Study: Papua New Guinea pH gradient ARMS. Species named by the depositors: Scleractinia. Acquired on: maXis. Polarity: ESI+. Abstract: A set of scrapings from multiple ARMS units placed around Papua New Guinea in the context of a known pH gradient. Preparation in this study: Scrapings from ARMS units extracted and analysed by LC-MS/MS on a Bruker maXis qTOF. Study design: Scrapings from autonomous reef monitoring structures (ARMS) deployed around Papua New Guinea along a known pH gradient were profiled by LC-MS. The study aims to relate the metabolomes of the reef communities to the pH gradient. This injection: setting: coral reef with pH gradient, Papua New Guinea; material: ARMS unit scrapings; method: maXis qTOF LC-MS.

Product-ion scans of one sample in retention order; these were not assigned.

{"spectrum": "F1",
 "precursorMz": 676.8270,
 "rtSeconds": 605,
 "mass": [675.3210, 674.5352, 673.4948, 673.3417, 641.9109, 636.4417, 608.8916, 575.1631, 540.8857, 524.4381, 523.3676, 475.1125, 473.8380, 472.9016, 470.9485, 469.9226, 431.9308, 430.9095, 406.9207, 405.9087, 404.9134, 402.9375, 401.9172, 376.9523, 336.9241, 294.9650, 271.0555, 265.9613, 226.9897, 226.9470, 219.1047, 200.9511, 189.1417, 173.0708, 150.1240, 132.1090],
 "abundance": [9, 14, 11, 10, 11, 13, 9, 9, 15, 9, 9, 10, 9, 29, 9, 12, 12, 11, 15, 11, 40, 10, 12, 8, 100, 9, 8, 9, 10, 30, 10, 34, 11, 10, 12, 13]}

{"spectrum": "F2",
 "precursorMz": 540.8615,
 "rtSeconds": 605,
 "mass": [539.3502, 539.3132, 538.6359, 507.2982, 483.2897, 473.3096, 471.2639, 470.3649, 470.3259, 457.3401, 407.2877, 398.2175, 397.1776, 330.1677, 324.2602, 319.2517, 306.8854, 299.3046, 270.9670, 268.9397, 265.9618, 257.1463, 227.2117, 226.9514, 221.9715, 218.9191, 202.9184, 201.9529, 200.9509, 191.1010, 174.9478, 158.9614, 140.1444, 129.9880],
 "abundance": [12, 6, 10, 14, 9, 7, 13, 7, 9, 8, 8, 9, 8, 7, 4, 7, 5, 6, 5, 9, 11, 11, 5, 46, 14, 12, 5, 4, 100, 10, 10, 7, 9, 12]}

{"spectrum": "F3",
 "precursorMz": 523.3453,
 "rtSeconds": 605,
 "mass": [521.4708, 521.3896, 521.2981, 520.3888, 520.2762, 505.3144, 492.3681, 491.3434, 488.3298, 479.3732, 477.3343, 461.3281, 453.3312, 447.2752, 445.9041, 427.2016, 411.9560, 411.3140, 409.8783, 393.2359, 390.8570, 323.0429, 320.0523, 299.9144, 298.9088, 278.2188, 253.8728, 252.8718, 245.1496, 243.1625, 242.2572, 236.8667, 195.1304, 158.9679, 129.9857, 119.0881],
 "abundance": [38, 100, 27, 65, 23, 34, 43, 43, 23, 30, 31, 37, 26, 42, 39, 28, 28, 23, 40, 63, 38, 30, 31, 41, 38, 27, 37, 28, 34, 37, 47, 26, 37, 40, 45, 40]}

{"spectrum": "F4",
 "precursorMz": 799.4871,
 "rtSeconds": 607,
 "mass": [772.8519, 760.8323, 756.4142, 706.8430, 693.5461, 649.3924, 645.0483, 626.8408, 624.8841, 608.9429, 541.8833, 528.9205, 523.4378, 491.2340, 489.4492, 459.0116, 430.9184, 401.9449, 393.2109, 378.9733, 352.8933, 349.3080, 349.2038, 299.2162, 291.1503, 289.1706, 265.9647, 251.8578, 243.9336, 226.9530, 216.9368, 211.1371, 201.1568, 200.9565, 174.0809, 158.9646],
 "abundance": [28, 23, 24, 23, 25, 23, 25, 28, 23, 24, 26, 23, 28, 24, 22, 23, 30, 22, 23, 23, 42, 23, 25, 28, 27, 26, 26, 22, 29, 100, 37, 25, 22, 23, 23, 25]}

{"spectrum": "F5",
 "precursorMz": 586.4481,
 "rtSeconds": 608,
 "mass": [584.5378, 584.4326, 584.3917, 583.8788, 583.3981, 569.4034, 556.4000, 539.3326, 529.4002, 476.8761, 442.2311, 441.2858, 419.2841, 404.9173, 336.9231, 324.9492, 278.2525, 275.2034, 273.2294, 266.9822, 243.9429, 227.9532, 226.9503, 224.1387, 218.9195, 210.1431, 205.1532, 201.1282, 200.9438, 184.0611, 177.0179, 160.1195, 158.9670, 151.1085, 109.1162, 107.9676],
 "abundance": [21, 26, 30, 19, 47, 19, 26, 26, 21, 26, 19, 25, 28, 30, 44, 21, 20, 27, 22, 21, 49, 24, 100, 19, 19, 28, 21, 23, 20, 20, 22, 20, 22, 23, 29, 21]}

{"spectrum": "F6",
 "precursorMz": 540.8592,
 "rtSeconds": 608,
 "mass": [539.2495, 538.5426, 538.3256, 538.2748, 523.5188, 511.2558, 485.3711, 473.3234, 472.3324, 471.3338, 446.9057, 430.3426, 403.3778, 372.0540, 367.2177, 337.1004, 321.0862, 299.0986, 283.1540, 271.1149, 266.9237, 265.9631, 254.2920, 242.9488, 231.9736, 226.9507, 221.9719, 215.9907, 203.1910, 200.9504, 198.9580, 197.9767, 158.9606, 142.9409, 135.0048, 129.9927],
 "abundance": [9, 6, 9, 12, 10, 9, 9, 9, 11, 14, 7, 16, 9, 10, 14, 7, 8, 12, 11, 10, 11, 13, 16, 14, 12, 29, 8, 13, 8, 100, 10, 14, 29, 11, 16, 14]}

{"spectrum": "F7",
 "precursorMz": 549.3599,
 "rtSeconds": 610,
 "mass": [547.4127, 547.3719, 515.2956, 511.3277, 508.5577, 491.3654, 489.4042, 479.4020, 471.2386, 467.4919, 459.3607, 449.3195, 392.2753, 387.3088, 353.0965, 343.2264, 323.2079, 310.9224, 309.1038, 294.9381, 289.1564, 283.1576, 270.3257, 253.1571, 251.0147, 244.9693, 226.9451, 221.1158, 207.1218, 205.1731, 198.0803, 192.1481, 158.9643, 151.1281, 133.0992, 122.1064],
 "abundance": [35, 33, 34, 48, 100, 33, 34, 33, 53, 33, 37, 40, 33, 42, 34, 42, 34, 60, 34, 36, 46, 46, 32, 33, 39, 39, 44, 43, 47, 50, 53, 30, 31, 51, 30, 42]}

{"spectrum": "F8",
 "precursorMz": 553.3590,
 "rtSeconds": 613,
 "mass": [551.3824, 551.3513, 551.3086, 550.6191, 509.5290, 508.5880, 508.5560, 508.5255, 486.7835, 452.3619, 415.2389, 414.2864, 368.2173, 336.3260, 316.3004, 315.1816, 314.1806, 313.8982, 313.1785, 312.1718, 310.8380, 300.2905, 276.9327, 270.1915, 264.2006, 263.1961, 253.1032, 233.0902, 226.9490, 215.1286, 200.9476, 165.1265, 161.1283, 137.0962, 129.9836, 107.9696],
 "abundance": [3, 7, 3, 3, 3, 3, 3, 6, 3, 3, 4, 4, 5, 4, 5, 12, 14, 4, 100, 3, 3, 5, 3, 3, 3, 14, 4, 3, 11, 4, 3, 3, 4, 3, 5, 3]}

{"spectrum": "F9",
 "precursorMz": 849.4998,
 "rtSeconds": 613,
 "mass": [846.5299, 786.8273, 779.2479, 717.8257, 716.5945, 676.8587, 650.8878, 647.3588, 645.0518, 566.8862, 559.2952, 553.3746, 548.3267, 545.3211, 513.3547, 508.2944, 486.3621, 469.9217, 447.3599, 440.9344, 430.9150, 421.9041, 375.9256, 362.9282, 352.8983, 349.2848, 336.9166, 326.0262, 321.2426, 295.9540, 265.9620, 262.1009, 255.1336, 226.9509, 200.9503, 130.0925],
 "abundance": [37, 32, 41, 37, 33, 37, 32, 39, 49, 44, 32, 51, 34, 52, 37, 32, 34, 35, 34, 51, 70, 37, 32, 39, 41, 32, 39, 41, 37, 32, 38, 39, 31, 100, 41, 34]}

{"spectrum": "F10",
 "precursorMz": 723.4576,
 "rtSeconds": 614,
 "mass": [721.4813, 686.4161, 685.4337, 676.4550, 668.8365, 661.2766, 588.4681, 587.4840, 586.4838, 585.2980, 547.3065, 524.0833, 521.2866, 519.2605, 498.8801, 470.2842, 464.8705, 443.2568, 437.0981, 430.1813, 429.2655, 420.8828, 411.3790, 385.3021, 376.9759, 363.9260, 336.9322, 323.1291, 313.0173, 265.9588, 235.1274, 226.9522, 205.1588, 159.9683, 158.9632, 145.0999],
 "abundance": [20, 14, 18, 19, 19, 18, 28, 44, 100, 14, 14, 15, 19, 15, 15, 14, 14, 22, 17, 15, 15, 15, 14, 15, 16, 16, 16, 16, 16, 17, 14, 58, 17, 14, 27, 18]}

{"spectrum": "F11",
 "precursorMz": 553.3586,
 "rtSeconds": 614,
 "mass": [551.3612, 550.6371, 512.3598, 511.2832, 328.2478, 315.1766, 314.1879, 313.1825, 301.1264, 298.3080, 296.2869, 290.2138, 289.1603, 284.9052, 268.9504, 265.9529, 264.1942, 263.1985, 261.1551, 257.2078, 250.2905, 245.2190, 243.0330, 237.1340, 237.1095, 233.1971, 226.9505, 217.1626, 216.9216, 209.1349, 160.1223, 158.9642, 138.0631, 129.9839, 121.1037, 98.9855],
 "abundance": [13, 17, 10, 8, 12, 10, 17, 100, 9, 8, 9, 9, 12, 10, 9, 9, 10, 11, 8, 9, 9, 12, 9, 10, 8, 10, 15, 9, 10, 9, 10, 33, 11, 8, 9, 10]}

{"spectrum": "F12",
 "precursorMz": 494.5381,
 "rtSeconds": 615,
 "mass": [492.5437, 492.4786, 492.3329, 491.3134, 490.5858, 458.3296, 457.2225, 453.3666, 446.4269, 441.2113, 434.4070, 429.3324, 427.7462, 423.3084, 411.2992, 390.2015, 385.2912, 360.1968, 337.7408, 336.8015, 329.2112, 322.2003, 270.3072, 269.3128, 226.9516, 221.9129, 208.1029, 187.0376, 158.9684, 153.0550, 128.9603],
 "abundance": [40, 34, 71, 53, 49, 54, 82, 50, 43, 35, 71, 85, 97, 87, 62, 82, 93, 63, 57, 40, 62, 60, 62, 44, 75, 46, 100, 44, 76, 71, 66]}

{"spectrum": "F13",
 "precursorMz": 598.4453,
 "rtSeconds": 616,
 "mass": [596.4675, 595.4472, 595.4132, 595.3674, 562.3580, 561.6268, 554.3730, 530.5081, 529.4518, 529.4249, 528.4520, 528.2781, 519.2872, 498.9062, 485.0852, 456.8253, 443.2144, 411.3301, 410.2572, 394.0545, 326.8924, 320.8539, 315.2038, 311.3572, 310.1995, 306.2060, 289.1492, 265.9585, 226.9518, 209.1284, 200.9504, 197.1205, 179.0997, 158.9635, 151.1279, 128.9531],
 "abundance": [26, 20, 17, 15, 20, 18, 29, 16, 17, 17, 19, 15, 20, 21, 16, 22, 20, 17, 20, 18, 17, 18, 17, 17, 22, 17, 16, 18, 100, 14, 19, 14, 24, 18, 21, 17]}

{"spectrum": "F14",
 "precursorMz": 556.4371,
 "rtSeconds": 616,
 "mass": [554.8802, 554.3627, 553.9185, 553.8576, 553.3823, 547.7018, 539.4843, 538.4586, 524.3334, 519.8088, 423.3111, 413.2213, 354.2151, 320.8539, 315.1755, 313.1833, 312.2991, 304.2589, 280.9909, 277.1775, 263.2561, 248.9314, 226.9718, 226.9438, 218.9259, 216.9251, 214.9707, 203.1762, 200.9506, 189.1691, 158.9629, 150.1289, 145.1045, 133.1036, 117.0683, 107.9715],
 "abundance": [99, 27, 33, 28, 63, 28, 33, 46, 26, 34, 38, 28, 35, 26, 34, 100, 29, 30, 42, 26, 32, 30, 33, 44, 30, 42, 38, 27, 31, 31, 49, 30, 27, 33, 29, 33]}

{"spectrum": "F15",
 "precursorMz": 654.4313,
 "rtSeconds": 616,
 "mass": [652.4926, 652.4485, 609.4614, 588.4797, 587.4844, 586.4774, 586.3668, 586.2607, 519.9495, 513.4398, 503.2810, 472.8970, 430.9190, 404.9143, 366.9120, 361.2350, 343.3255, 343.1522, 336.9245, 303.2391, 295.1531, 294.9343, 294.2443, 293.1427, 258.1877, 243.9428, 227.9472, 226.9521, 225.1674, 200.9503, 197.9792, 175.1400, 158.9619, 157.1015, 150.1240, 106.9503],
 "abundance": [16, 14, 15, 21, 65, 75, 13, 14, 15, 14, 14, 22, 16, 15, 15, 15, 19, 14, 18, 19, 17, 15, 18, 13, 16, 16, 13, 100, 22, 13, 16, 16, 20, 16, 17, 16]}

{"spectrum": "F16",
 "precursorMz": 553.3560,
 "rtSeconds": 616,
 "mass": [551.6211, 551.4501, 551.3428, 551.2846, 550.6198, 535.4990, 523.2858, 518.3542, 516.4771, 509.5285, 496.4909, 486.4757, 485.3482, 477.9102, 472.8984, 467.2847, 459.3683, 426.1740, 418.3548, 404.9214, 352.8960, 336.9303, 323.2003, 315.1897, 313.1820, 294.9343, 264.2734, 262.2512, 257.1495, 226.9503, 216.9203, 197.1205, 158.9664, 149.0579, 135.0023, 120.0848],
 "abundance": [40, 37, 74, 37, 72, 37, 38, 50, 60, 70, 37, 40, 43, 36, 43, 44, 39, 39, 37, 41, 67, 51, 42, 40, 100, 35, 78, 82, 39, 73, 77, 36, 52, 47, 40, 50]}

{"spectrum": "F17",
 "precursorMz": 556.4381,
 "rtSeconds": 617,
 "mass": [554.9125, 554.8593, 554.3726, 553.4789, 553.3525, 542.3453, 525.3506, 522.7947, 520.4993, 486.7704, 472.3105, 423.3313, 404.9179, 383.2032, 344.8687, 336.9322, 315.1229, 314.1819, 313.1754, 311.2874, 301.2051, 284.2869, 267.9683, 265.9546, 264.2576, 263.2556, 251.2575, 228.9552, 227.9539, 226.9487, 218.9223, 216.9221, 158.9630, 149.1285, 138.0463, 133.1015],
 "abundance": [44, 53, 42, 35, 40, 35, 47, 38, 34, 38, 33, 39, 68, 38, 42, 40, 32, 45, 81, 33, 34, 35, 39, 40, 38, 31, 31, 38, 43, 100, 31, 32, 54, 45, 35, 35]}

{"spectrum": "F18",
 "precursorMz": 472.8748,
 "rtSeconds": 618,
 "mass": [471.3416, 471.2731, 470.3403, 431.3048, 419.3613, 415.3484, 413.2541, 402.2991, 336.9139, 329.1708, 322.9467, 306.9381, 274.0819, 270.9750, 268.9433, 266.9724, 265.9575, 243.9393, 227.0980, 226.9472, 205.0362, 202.1511, 200.9518, 158.9655],
 "abundance": [40, 9, 8, 13, 14, 14, 17, 13, 14, 8, 14, 15, 13, 22, 11, 14, 16, 12, 10, 15, 15, 16, 100, 23]}

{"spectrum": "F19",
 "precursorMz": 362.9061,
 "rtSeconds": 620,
 "mass": [361.3602, 346.2859, 345.2202, 269.2991, 240.0539, 226.9515, 180.1454, 179.1398, 176.9808, 158.9636, 90.9874, 90.9729, 61.9284],
 "abundance": [13, 15, 14, 13, 15, 39, 16, 13, 19, 100, 17, 28, 11]}

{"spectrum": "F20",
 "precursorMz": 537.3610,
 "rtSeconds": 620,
 "mass": [535.3986, 535.3179, 534.3200, 521.5804, 477.3757, 441.2245, 438.3430, 409.3109, 401.1462, 379.2320, 326.1195, 310.7292, 294.2309, 284.2815, 273.1765, 271.7968, 268.9922, 265.9707, 256.2665, 254.2817, 240.2759, 234.9168, 226.9539, 200.9494, 198.9775, 198.9551, 195.1334, 163.0768, 158.9678, 158.1111, 156.1826, 153.0497, 142.9403, 133.1014, 130.9884, 129.9915],
 "abundance": [36, 34, 39, 31, 38, 43, 31, 30, 32, 32, 36, 35, 42, 32, 42, 30, 48, 38, 39, 34, 50, 30, 32, 100, 31, 42, 38, 35, 33, 36, 47, 34, 53, 40, 32, 30]}

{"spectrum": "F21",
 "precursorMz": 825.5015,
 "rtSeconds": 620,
 "mass": [823.5737, 777.7541, 720.5475, 683.6740, 678.8950, 650.4410, 621.3057, 591.3802, 573.3277, 567.2775, 553.4507, 551.3085, 545.3093, 488.8714, 473.0201, 449.8595, 435.0243, 418.0174, 404.9185, 379.3289, 375.2159, 362.9283, 354.8900, 352.8885, 336.9383, 266.9658, 265.9633, 263.1200, 227.9505, 226.9521, 216.9216, 213.9334, 200.9616, 197.9710, 165.1393, 158.9649],
 "abundance": [44, 50, 48, 42, 42, 49, 43, 52, 46, 44, 48, 43, 72, 44, 41, 47, 46, 62, 68, 41, 47, 42, 39, 69, 42, 46, 92, 48, 55, 88, 69, 43, 43, 39, 39, 100]}

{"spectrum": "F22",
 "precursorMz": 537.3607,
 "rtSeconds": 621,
 "mass": [535.3879, 535.3331, 535.2405, 534.8354, 534.3661, 534.2879, 492.7823, 490.3687, 472.7604, 471.4718, 468.7878, 415.3565, 401.9478, 392.1096, 363.9374, 339.2192, 339.1789, 268.9727, 265.9618, 265.2290, 264.2672, 262.2426, 256.2665, 226.9507, 200.9495, 197.1290, 183.1172, 181.1083, 174.9585, 158.9625, 153.1285, 142.9361, 138.0439, 133.1060, 132.0039, 129.9863],
 "abundance": [27, 17, 23, 16, 18, 20, 32, 23, 26, 22, 31, 21, 20, 22, 19, 28, 21, 23, 29, 20, 25, 23, 22, 53, 82, 23, 22, 17, 25, 54, 25, 36, 23, 24, 24, 100]}

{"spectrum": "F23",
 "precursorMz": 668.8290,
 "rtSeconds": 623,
 "mass": [602.8383, 601.4562, 601.3538, 600.5093, 600.4770, 599.3106, 579.4011, 571.4857, 567.8804, 566.8829, 532.4689, 530.3901, 517.1499, 499.8990, 498.9040, 472.9037, 465.2150, 463.8632, 462.8693, 447.9036, 430.9084, 394.8850, 366.8976, 362.9319, 355.0891, 352.8949, 295.9441, 275.2003, 259.9212, 252.1924, 243.9386, 242.1048, 228.9554, 226.9511, 132.9639, 121.9877],
 "abundance": [13, 15, 13, 15, 14, 13, 13, 20, 15, 18, 32, 15, 13, 16, 36, 13, 13, 16, 12, 14, 28, 13, 14, 43, 18, 12, 16, 13, 15, 19, 16, 17, 13, 100, 16, 15]}

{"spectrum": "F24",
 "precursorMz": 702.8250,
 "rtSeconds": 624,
 "mass": [700.4514, 699.5089, 672.4987, 636.4553, 634.8712, 632.3799, 631.4344, 569.3668, 566.8905, 556.8951, 500.3947, 498.8961, 468.3978, 430.9144, 391.8966, 375.2677, 371.2459, 362.9286, 337.9427, 320.8842, 311.2466, 310.9166, 296.9901, 295.9518, 294.9392, 263.2244, 250.1871, 228.9634, 227.9550, 226.9528, 226.9160, 200.9512, 197.9691, 181.1600, 174.9382, 158.9622],
 "abundance": [4, 3, 4, 3, 4, 3, 3, 4, 3, 3, 3, 5, 3, 9, 3, 3, 4, 39, 3, 4, 3, 4, 4, 3, 10, 3, 3, 3, 5, 100, 4, 3, 4, 4, 4, 11]}

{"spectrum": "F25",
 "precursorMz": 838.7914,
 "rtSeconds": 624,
 "mass": [836.7059, 832.8018, 804.8073, 775.5321, 702.8697, 634.7945, 627.4500, 597.4383, 566.8831, 565.2863, 501.9050, 499.9115, 498.9025, 494.5709, 453.3846, 432.9126, 431.9124, 430.9720, 430.9166, 430.8521, 415.9710, 413.2761, 391.1425, 364.9355, 363.9262, 362.9920, 362.9251, 362.8843, 353.1802, 295.9431, 294.9352, 294.7479, 289.9093, 226.9515, 207.1313, 158.9627],
 "abundance": [11, 12, 9, 8, 16, 9, 8, 9, 15, 8, 9, 21, 33, 8, 10, 9, 13, 11, 100, 8, 11, 9, 9, 9, 10, 9, 77, 9, 10, 9, 26, 9, 10, 78, 8, 19]}

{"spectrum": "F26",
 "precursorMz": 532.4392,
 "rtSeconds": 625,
 "mass": [530.5385, 530.5063, 530.3918, 530.3448, 529.3931, 517.9982, 516.2694, 511.9690, 497.8204, 477.2865, 463.8047, 448.4064, 445.3604, 430.2781, 408.7854, 393.2863, 390.3517, 390.1945, 381.1079, 373.2502, 366.9140, 365.2994, 362.9222, 357.1521, 329.2480, 327.9169, 308.9091, 298.9101, 230.9268, 228.9502, 227.9618, 226.9521, 200.9455, 175.9531, 158.9646, 140.9592],
 "abundance": [13, 16, 16, 12, 27, 10, 11, 22, 18, 15, 11, 18, 14, 16, 12, 13, 12, 13, 15, 12, 11, 15, 11, 20, 16, 11, 19, 12, 15, 13, 15, 100, 12, 10, 64, 12]}

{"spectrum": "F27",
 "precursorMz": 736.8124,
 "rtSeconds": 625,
 "mass": [734.4817, 733.6392, 733.4744, 702.8714, 671.3896, 670.9926, 668.4740, 652.8876, 634.8710, 601.4924, 600.4979, 567.4033, 566.8814, 498.9267, 498.8887, 465.2073, 462.8812, 431.2796, 430.9087, 418.8741, 395.8918, 364.9534, 362.9308, 354.9028, 349.2715, 295.1547, 294.9464, 294.1606, 293.1374, 265.9729, 243.9372, 226.9523, 200.9427, 159.9715, 158.9675, 123.0411],
 "abundance": [25, 21, 26, 13, 12, 12, 11, 11, 12, 11, 15, 14, 12, 21, 13, 12, 20, 13, 19, 13, 13, 11, 32, 12, 12, 11, 12, 13, 11, 11, 13, 100, 11, 13, 13, 12]}

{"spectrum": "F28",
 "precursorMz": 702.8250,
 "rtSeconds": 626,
 "mass": [700.5389, 699.6754, 699.3859, 687.5104, 670.9598, 641.8320, 637.4781, 631.4316, 569.3803, 567.9091, 501.2841, 499.4500, 498.9088, 447.3354, 446.9061, 435.8888, 430.9150, 396.2432, 371.2625, 363.9245, 362.9274, 341.2130, 341.0255, 326.9077, 309.1496, 296.9482, 294.9406, 263.1624, 263.1172, 257.2299, 227.9593, 226.9510, 200.9522, 161.0199, 158.9632, 90.9787],
 "abundance": [3, 3, 3, 4, 4, 3, 3, 3, 3, 3, 3, 6, 7, 4, 3, 4, 25, 3, 4, 3, 36, 4, 3, 3, 4, 3, 17, 3, 4, 3, 5, 100, 4, 4, 13, 4]}

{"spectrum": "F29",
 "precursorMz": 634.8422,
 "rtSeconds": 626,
 "mass": [633.1291, 632.5714, 632.4933, 632.4401, 600.3832, 596.4350, 592.4244, 572.4902, 568.4736, 567.4095, 566.3830, 469.2971, 457.4562, 439.1692, 430.8993, 381.3089, 363.9304, 363.0653, 362.9284, 355.1871, 319.3308, 296.9893, 294.9379, 293.1605, 228.9555, 227.9552, 226.9518, 226.8914, 225.9332, 200.9422, 159.9711, 158.9657, 150.1268, 145.0953, 138.0675, 107.9615],
 "abundance": [3, 3, 2, 3, 2, 2, 5, 2, 3, 3, 2, 2, 2, 2, 2, 2, 3, 3, 17, 2, 2, 3, 6, 3, 5, 5, 100, 2, 3, 3, 3, 22, 3, 2, 2, 3]}

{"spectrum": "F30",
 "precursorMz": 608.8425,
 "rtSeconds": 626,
 "mass": [606.6854, 606.4844, 605.4155, 591.4103, 589.3842, 573.4240, 539.2362, 525.2283, 451.4572, 434.8881, 404.9320, 393.2579, 385.2353, 365.2148, 336.9288, 311.2878, 306.2556, 298.9200, 283.2596, 270.9809, 268.9505, 265.9626, 255.2389, 242.9212, 239.9679, 232.9357, 226.9500, 222.9695, 217.0862, 202.9537, 201.9591, 200.9533, 164.9223, 158.9617, 132.9846, 90.9768],
 "abundance": [14, 15, 17, 14, 16, 13, 15, 15, 13, 13, 18, 15, 12, 15, 39, 13, 12, 17, 25, 13, 14, 15, 17, 14, 14, 13, 48, 13, 14, 15, 32, 100, 12, 18, 17, 16]}

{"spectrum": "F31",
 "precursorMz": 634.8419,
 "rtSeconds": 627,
 "mass": [633.1798, 632.4139, 632.2938, 631.5333, 631.2932, 593.4310, 592.4908, 591.4139, 577.4827, 572.4673, 566.4217, 551.3851, 523.0059, 513.8074, 505.4197, 475.3361, 453.2488, 448.7561, 396.2286, 377.2638, 375.3026, 375.2564, 369.1631, 363.9127, 363.2714, 362.9229, 361.2448, 339.1551, 336.9158, 336.1564, 294.9422, 228.9491, 227.9544, 226.9502, 194.1276, 158.9620],
 "abundance": [2, 3, 2, 3, 2, 2, 3, 3, 3, 4, 5, 3, 2, 5, 3, 4, 3, 3, 2, 3, 3, 2, 2, 3, 3, 13, 3, 3, 3, 3, 8, 6, 6, 100, 4, 25]}

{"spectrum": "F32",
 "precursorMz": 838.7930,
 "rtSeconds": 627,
 "mass": [775.5427, 775.5034, 770.8505, 708.8231, 702.8168, 692.8569, 636.3437, 603.8023, 566.8867, 524.8097, 502.9128, 501.8913, 499.8890, 498.8900, 474.2216, 472.9007, 458.8588, 450.3892, 432.8538, 431.9146, 430.9127, 426.3858, 382.2862, 378.2308, 366.3575, 363.9262, 362.9243, 294.9368, 243.9411, 242.9226, 227.9491, 226.9498, 217.1052, 200.9549, 158.9606, 129.0746],
 "abundance": [22, 9, 10, 11, 9, 13, 9, 9, 28, 9, 11, 9, 10, 25, 10, 11, 11, 9, 12, 16, 100, 10, 10, 11, 9, 24, 94, 40, 9, 10, 10, 89, 10, 9, 15, 9]}

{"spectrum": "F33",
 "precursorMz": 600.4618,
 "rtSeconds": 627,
 "mass": [598.5275, 598.4642, 594.4398, 573.3104, 539.3665, 533.4895, 532.4787, 529.4933, 523.2835, 494.5794, 461.3219, 397.2094, 395.2586, 394.8789, 393.3183, 362.9212, 336.9194, 329.2376, 315.3191, 311.9391, 301.0619, 300.2751, 294.9369, 282.2789, 261.1048, 256.9601, 256.1568, 239.9601, 227.9514, 226.9503, 200.9510, 197.9811, 158.9663, 137.1281, 123.1171, 107.9669],
 "abundance": [13, 14, 14, 15, 14, 15, 15, 12, 14, 13, 14, 17, 14, 15, 14, 21, 13, 18, 15, 15, 15, 17, 13, 13, 12, 16, 12, 14, 17, 100, 31, 13, 23, 12, 19, 17]}

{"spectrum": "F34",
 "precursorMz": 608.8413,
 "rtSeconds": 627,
 "mass": [608.8400, 606.3940, 605.3927, 597.4033, 578.4205, 565.4843, 556.8428, 539.2925, 503.3011, 452.8040, 422.8794, 404.9277, 368.9031, 362.9225, 336.9230, 311.2997, 301.0343, 283.2627, 280.8963, 270.9757, 268.9387, 266.9742, 265.9566, 242.9164, 226.9515, 201.9525, 200.9506, 200.8844, 198.9540, 197.9748, 166.9104, 164.9190, 158.9632, 137.0396, 134.9979, 129.9852],
 "abundance": [11, 9, 8, 8, 13, 14, 10, 9, 11, 12, 10, 11, 8, 8, 19, 10, 11, 17, 9, 13, 18, 9, 24, 9, 30, 11, 100, 8, 11, 10, 9, 24, 17, 10, 10, 18]}

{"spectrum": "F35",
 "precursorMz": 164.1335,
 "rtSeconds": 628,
 "mass": [162.1248, 152.8870, 151.0030, 150.1239, 149.1476, 149.1186, 148.1116, 146.0985, 136.1066, 135.1733, 135.1033, 134.0958, 134.0696, 132.0814, 131.0701, 124.0734, 120.0820, 117.0703, 106.0630, 105.0570, 104.0741, 104.0436, 93.0554],
 "abundance": [8, 3, 7, 7, 9, 34, 17, 9, 20, 3, 100, 72, 8, 6, 7, 7, 32, 8, 6, 4, 10, 11, 6]}

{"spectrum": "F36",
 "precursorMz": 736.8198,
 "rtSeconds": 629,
 "mass": [713.3204, 702.8488, 676.4743, 651.8618, 634.8828, 624.9709, 613.5013, 605.8845, 600.5372, 600.4818, 598.3251, 582.8102, 573.3409, 555.4601, 535.2902, 532.8755, 530.8652, 529.8798, 508.3338, 498.8889, 495.5818, 494.5633, 463.3904, 430.9126, 422.8895, 404.9091, 394.8604, 365.1564, 362.9284, 336.9169, 294.9332, 267.0076, 226.9499, 205.0557, 174.1352, 158.9664],
 "abundance": [16, 15, 13, 19, 19, 14, 12, 13, 20, 16, 15, 19, 14, 18, 17, 15, 18, 15, 18, 26, 18, 13, 12, 44, 15, 18, 19, 13, 22, 15, 16, 24, 100, 17, 15, 31]}

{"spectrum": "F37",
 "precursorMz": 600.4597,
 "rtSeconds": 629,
 "mass": [598.8704, 598.4808, 598.4321, 598.3737, 566.3242, 558.5695, 535.2763, 534.4923, 518.2169, 466.2179, 465.2043, 437.3303, 430.8990, 393.2999, 386.2668, 365.2135, 362.9125, 344.2773, 342.2036, 335.1184, 332.2936, 322.8960, 306.9375, 302.3108, 299.1908, 279.0990, 259.9236, 246.2225, 226.9497, 218.9249, 216.9183, 200.9539, 167.1038, 158.9828, 158.9642, 156.1375],
 "abundance": [12, 8, 10, 11, 12, 8, 11, 9, 13, 9, 11, 12, 8, 9, 11, 9, 9, 11, 13, 9, 10, 7, 8, 10, 10, 11, 8, 11, 100, 8, 9, 9, 8, 15, 27, 10]}

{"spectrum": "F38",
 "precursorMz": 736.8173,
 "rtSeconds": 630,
 "mass": [734.5588, 734.4641, 733.5852, 733.5259, 733.4343, 702.8640, 673.5519, 669.8331, 608.8802, 604.3315, 600.4921, 568.4419, 540.9118, 511.8924, 505.3932, 498.9047, 482.9686, 465.2158, 464.8810, 453.1557, 441.2916, 434.2586, 430.9149, 421.9304, 389.2672, 388.8394, 362.9253, 336.9204, 307.1556, 294.9291, 265.9566, 227.9635, 226.9534, 223.0860, 158.9662, 150.9746],
 "abundance": [15, 14, 14, 17, 16, 18, 17, 15, 13, 13, 16, 13, 15, 14, 15, 17, 14, 18, 13, 18, 14, 14, 60, 14, 15, 12, 37, 18, 13, 14, 12, 19, 100, 14, 13, 14]}

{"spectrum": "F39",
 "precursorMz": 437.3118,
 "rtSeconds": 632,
 "mass": [435.3371, 435.2706, 426.2045, 377.2321, 369.2006, 365.2381, 349.2822, 349.2041, 315.1662, 301.1404, 300.1638, 281.1356, 279.1503, 278.1337, 275.8880, 237.1097, 235.1281, 184.8860, 180.0739, 163.0366, 106.9528],
 "abundance": [100, 47, 100, 62, 60, 81, 79, 71, 71, 81, 71, 76, 78, 78, 59, 95, 78, 71, 84, 67, 98]}

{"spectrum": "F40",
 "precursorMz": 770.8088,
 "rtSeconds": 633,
 "mass": [768.5263, 767.6635, 705.5455, 669.5984, 634.8820, 615.5350, 590.4949, 573.3111, 547.2134, 498.8959, 494.5731, 486.8362, 464.2614, 459.3602, 457.2852, 451.2155, 437.3290, 435.8092, 431.2386, 430.9154, 377.3121, 362.9238, 359.2146, 355.1449, 352.8854, 295.9437, 294.9362, 261.0612, 241.1312, 227.9486, 226.9506, 158.9622, 152.1328, 151.1378, 150.1282, 108.0813],
 "abundance": [11, 9, 8, 7, 8, 7, 8, 6, 7, 17, 7, 7, 9, 6, 7, 7, 7, 7, 8, 37, 7, 49, 6, 7, 6, 7, 7, 7, 6, 10, 100, 15, 6, 8, 7, 8]}
